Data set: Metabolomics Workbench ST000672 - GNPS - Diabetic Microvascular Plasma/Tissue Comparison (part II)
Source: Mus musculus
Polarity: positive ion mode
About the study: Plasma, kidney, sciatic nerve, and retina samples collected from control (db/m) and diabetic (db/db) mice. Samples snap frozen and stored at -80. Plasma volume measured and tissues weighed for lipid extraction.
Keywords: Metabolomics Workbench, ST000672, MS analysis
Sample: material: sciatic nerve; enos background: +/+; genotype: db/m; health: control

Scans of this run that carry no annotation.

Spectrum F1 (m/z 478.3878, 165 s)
   Ion m/z  rel. int.
   88.0795          2
   88.1135         68
  437.3029          2
  443.3596          2
  478.3846        100

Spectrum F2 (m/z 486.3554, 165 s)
   Ion m/z  rel. int.
   88.1115         59
  137.0920          6
  383.1103         14
  399.2452         24
  426.0120          4
  426.2742         11
  443.2533         12
  486.3598        100

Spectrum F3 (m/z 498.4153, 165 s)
   Ion m/z  rel. int.
  216.0643         11
  294.3127         27
  312.3263         14
  344.9420          6
  372.9734         17
  378.1977          3
  379.3597          6
  385.0116          3
  399.2516          3
  403.0211          4
  411.2600          2
  448.3184          9
  463.4037          2
  466.3289        100
  498.4122         86

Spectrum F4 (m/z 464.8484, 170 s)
   Ion m/z  rel. int.
   74.0967         15
   88.1087         35
  171.1358         29
  257.0372         14
  292.3077         91
  294.3188         30
  430.1025          9
  433.2714         48
  433.2994        100

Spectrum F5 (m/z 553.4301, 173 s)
   Ion m/z  rel. int.
   88.1149         21
  151.9098          5
  236.9570         11
  294.3107         20
  312.3281         18
  423.2998          4
  448.3122         25
  466.3282         86
  494.3688          8
  495.3604         94
  504.2823          4
  553.4293        100

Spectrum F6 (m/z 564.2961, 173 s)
   Ion m/z  rel. int.
  161.9628          6
  443.2234         63
  461.2288          7
  504.2740        100
  564.2973         36

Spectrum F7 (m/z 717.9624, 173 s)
   Ion m/z  rel. int.
  294.2926          7
  294.3095          5
  294.3231         13
  312.3256         18
  392.2979         16
  448.3200         13
  466.3031         17
  466.3322        100
  467.3192         43
  504.2553         36
  602.5115         10
  603.5115          5
  603.5444         10
  615.2338         10
  657.2500         15
  717.9588         52

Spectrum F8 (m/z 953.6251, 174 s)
   Ion m/z  rel. int.
  427.2599          3
  445.2680         19
  488.3112        100
  910.5907          3
  953.6226         84

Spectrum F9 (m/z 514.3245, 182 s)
   Ion m/z  rel. int.
   88.1118          5
  100.1110          1
  102.1257          1
  129.1092          2
  288.0800          1
  328.1982          3
  329.2061          3
  373.3277          1
  429.1852          1
  453.2684          1
  453.2871          1
  471.2825         34
  471.3005          5
  496.2260          2
  496.3235          1
  497.3160          3
  497.4073          2
  514.3256        100

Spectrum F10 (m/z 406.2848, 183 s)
   Ion m/z  rel. int.
   59.0657          8
   60.0827          3
   84.0834          1
   88.1161         14
  100.1115          5
  100.1256          2
  102.1304          7
  193.1064          3
  207.0372          7
  222.1278          3
  223.0632          4
  237.1413          2
  248.1639         10
  257.9634          7
  265.1237          4
  266.1703         35
  276.2989          6
  281.0423          8
  283.2666         22
  285.9359          4
  299.0813          4
  305.1629          4
  319.2121          8
  323.1733         17
  324.2348         10
  327.9240          2
  389.3187          2
  389.3353         15
  406.2834        100

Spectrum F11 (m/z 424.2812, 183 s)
   Ion m/z  rel. int.
   89.0634          6
  133.0851          4
  177.1105          7
  237.1483         10
  239.1486         38
  323.2250        100
  341.2347          2
  364.2462          6
  383.2419         13
  383.2755          6
  407.3392         12
  424.2763         43

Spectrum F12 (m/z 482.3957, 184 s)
   Ion m/z  rel. int.
   88.1132         17
   88.1228         21
   89.0640         13
   97.0747         18
  100.1157         27
  125.0029         15
  127.0914          5
  133.0859         37
  151.1174         11
  283.0399          8
  283.1713        100
  323.2226         41
  341.3010         51
  367.2759         18
  378.1848          9
  383.3004         18
  422.2151         75
  441.2958         48
  441.3507         10

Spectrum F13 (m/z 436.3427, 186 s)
   Ion m/z  rel. int.
   86.0964          6
   88.1168          6
  149.0234         39
  165.0343          3
  353.1818          4
  367.2758         28
  391.2802        100

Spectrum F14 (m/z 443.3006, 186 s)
   Ion m/z  rel. int.
  256.2629          3
  309.2114         35
  322.1975          3
  323.2252        100
  341.2389          2
  383.2482         25
  383.2847          4
  425.3719          8
  443.3020          2

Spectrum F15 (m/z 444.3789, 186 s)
   Ion m/z  rel. int.
   59.0626         15
  100.1112         18
  100.1230          4
  309.1907          4
  309.2142          3
  310.2128         31
  315.2426          4
  323.1947          3
  323.2176         15
  323.2353         17
  324.2265        100
  342.2402          4
  384.2455         20
  384.2929          8
  399.2397          6
  426.3688          6
  427.2691          2
  427.2962          3

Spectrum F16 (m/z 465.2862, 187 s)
   Ion m/z  rel. int.
  210.1835          3
  223.1174          5
  323.2239         24
  341.2370          4
  366.2716          5
  391.2132          3
  396.3752          3
  405.2272        100
  405.2588          9
  405.2747          5
  418.3544         16
  430.2560         11

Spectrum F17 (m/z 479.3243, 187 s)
   Ion m/z  rel. int.
   59.0614         13
   88.1139         43
   89.1132          4
  149.0255          5
  309.2129         31
  323.2252          3
  383.2375         11
  419.2028         18
  443.2785         12
  479.3218        100

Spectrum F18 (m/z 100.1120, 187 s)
   Ion m/z  rel. int.
   53.0435          4
   55.0578        100
   59.0506          4
   83.0874         73
  100.1140         92

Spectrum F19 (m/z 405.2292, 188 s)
   Ion m/z  rel. int.
  323.2242         57
  327.2827          9
  405.2254        100

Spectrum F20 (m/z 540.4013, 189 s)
   Ion m/z  rel. int.
   59.0599          2
   88.1134        100
  372.9669         44
  480.2082         13
  480.2716         47

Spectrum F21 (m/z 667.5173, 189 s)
   Ion m/z  rel. int.
  309.2085         22
  323.1307          1
  323.2244         31
  341.2365          1
  367.2851          1
  383.2440          4
  607.4962         26
  625.4793          1
  649.5005          1
  667.5139        100

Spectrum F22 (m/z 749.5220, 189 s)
   Ion m/z  rel. int.
  367.2799          4
  391.2172          6
  405.2355          7
  437.2504          4
  465.2509         24
  615.4639         16
  629.4769         58
  689.3890          2
  689.4932        100
  705.4960          3
  707.4860          3
  749.5119         55

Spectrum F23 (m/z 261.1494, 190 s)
   Ion m/z  rel. int.
   54.9847          6
   71.9542          4
   98.9763        100
   99.9786         23
   99.9881          5
  139.9994          8
  141.0011          9
  141.0145          3
  159.0357         10
  201.0295          7

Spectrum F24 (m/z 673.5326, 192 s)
   Ion m/z  rel. int.
  329.2418        100
  367.2831         18
  389.2692          5
  613.4937         17
  631.5349          3
  673.5325         67

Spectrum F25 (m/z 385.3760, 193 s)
   Ion m/z  rel. int.
   59.0604          6
   59.0680          8
  111.0427         10
  129.0585          3
  154.0797          3
  159.1195          5
  256.1216          8
  304.2220          5
  323.2318         18
  324.3253        100
  325.2052          7
  325.2249         31
  367.3383         13
  368.3601          8
  385.3727         30

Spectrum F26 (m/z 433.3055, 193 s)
   Ion m/z  rel. int.
  160.0993          5
  172.0733          5
  173.0839          8
  173.1080          5
  179.0674          5
  188.1044         36
  202.1217          6
  203.1174         22
  214.1206          4
  216.1361         81
  217.1455          5
  231.1495         32
  258.1843          6
  275.1472          6
  317.1611         12
  333.1627         12
  347.1657          5
  349.1813         14
  349.1958          8
  357.1774          5
  361.1911         23
  362.1916         15
  373.2973          7
  374.0025          5
  375.2046        100
  376.2167          5
  377.2054         22
  377.2260         31
  389.2242          5
  391.2294          4
  403.2309          5
  416.2505         32
  417.2432          7
  418.2534         25

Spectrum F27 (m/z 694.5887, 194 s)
   Ion m/z  rel. int.
  180.1465          2
  350.3025        100
  367.2832         17
  574.2171          3
  577.4787          3
  579.5220         55
  677.4938          7

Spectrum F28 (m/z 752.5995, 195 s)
   Ion m/z  rel. int.
   94.0231          2
  149.0192         10
  151.0975          4
  159.1489          3
  221.1723         59
  249.2051          3
  250.1628          3
  250.1774         21
  266.1683          4
  278.2074          5
  279.1611          3
  362.2998         15
  391.2665          2
  391.2872         25
  391.3034          6
  408.3057        100
  468.2169          9
  534.4285          3
  690.5186          3
  692.4497         17
  735.5125          3

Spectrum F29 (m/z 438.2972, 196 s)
   Ion m/z  rel. int.
  113.0001         13
  169.0254         62
  421.2683        100
  438.2955         26

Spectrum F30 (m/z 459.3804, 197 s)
   Ion m/z  rel. int.
   59.0615          2
   74.1005         13
   84.0809          4
   88.1152          5
   89.1151          1
  132.1329          1
  232.9913          3
  256.2473          3
  256.2631         18
  256.2745         15
  322.3108          6
  325.1979          3
  356.3167          4
  378.3679          5
  399.0146          4
  399.0555          3
  399.2411         10
  399.2586         11
  412.3785         14
  425.3705         38
  459.3830        100

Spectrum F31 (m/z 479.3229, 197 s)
   Ion m/z  rel. int.
   59.0629         11
   88.0797          2
   88.1131        100
   89.1163         22
  479.3198         69

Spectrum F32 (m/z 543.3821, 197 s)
   Ion m/z  rel. int.
  149.0730          9
  294.2647          3
  294.2878          8
  336.2844         17
  374.9630          4
  413.3155        100
  423.2765          2
  439.1939          6
  439.2094         26
  481.1826          3
  508.3392          8
  525.3732         53
  543.3776         49

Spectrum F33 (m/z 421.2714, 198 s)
   Ion m/z  rel. int.
  113.0006         20
  139.0187          3
  169.0261        100
  198.9616          3
  256.9670         13
  257.0049         26
  300.9947         11
  314.0011         12
  326.0239         13
  338.9614          9
  421.2693         94

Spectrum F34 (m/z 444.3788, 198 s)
   Ion m/z  rel. int.
   59.0634         26
   88.1148          1
  121.0636          1
  209.1281          1
  277.2182          1
  310.2048          1
  310.2184          1
  315.1815          6
  324.2302          2
  324.2412          1
  384.2391          1
  427.2945          4
  427.3139          2
  444.3765        100

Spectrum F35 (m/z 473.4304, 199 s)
   Ion m/z  rel. int.
   88.1131         83
  102.1325          2
  353.2417          2
  413.2656         26
  413.3889          2
  415.2606          3
  473.4251        100

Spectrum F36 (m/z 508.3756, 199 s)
   Ion m/z  rel. int.
   88.1135         71
  118.1243          5
  184.0766          3
  191.1060          3
  508.3738        100

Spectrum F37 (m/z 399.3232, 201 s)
   Ion m/z  rel. int.
   57.0724          2
   59.0642          3
   83.0889          1
   88.1115          2
   98.9810          1
  101.0949          1
  123.1138          1
  124.9971          1
  143.0119          1
  157.1000          1
  159.1142          1
  175.1154          2
  180.9800          2
  199.0746         15
  227.1434          2
  255.2021          1
  256.9633         16
  279.0526          1
  279.0993          2
  298.1926          1
  299.1613         24
  312.1961          2
  316.1584          1
  321.2191          1
  338.9669         45
  354.3397          1
  363.3072          3
  381.3127         13
  382.3612          3
  399.3219        100

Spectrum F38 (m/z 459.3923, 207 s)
   Ion m/z  rel. int.
   59.0628         11
   59.0676         16
   69.0546          3
  256.9615          8
  399.3060         13
  459.3893        100

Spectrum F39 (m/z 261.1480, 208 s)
   Ion m/z  rel. int.
   54.9889          3
   98.9739        100
   98.9898         42
   99.9822         30
  140.0001         19
  140.0126         21
  141.0026         52
  141.0401         14
  158.9949         33
  159.0303         28
  160.0331         10
  200.0640         11
  201.0364         17
  201.0604          6
  208.1454         12

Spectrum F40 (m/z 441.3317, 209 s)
   Ion m/z  rel. int.
   88.1148          9
  102.1296          5
  172.9426         22
  260.9621         15
  381.2735         14
  383.3189         41
  423.3514         19
  441.3304        100
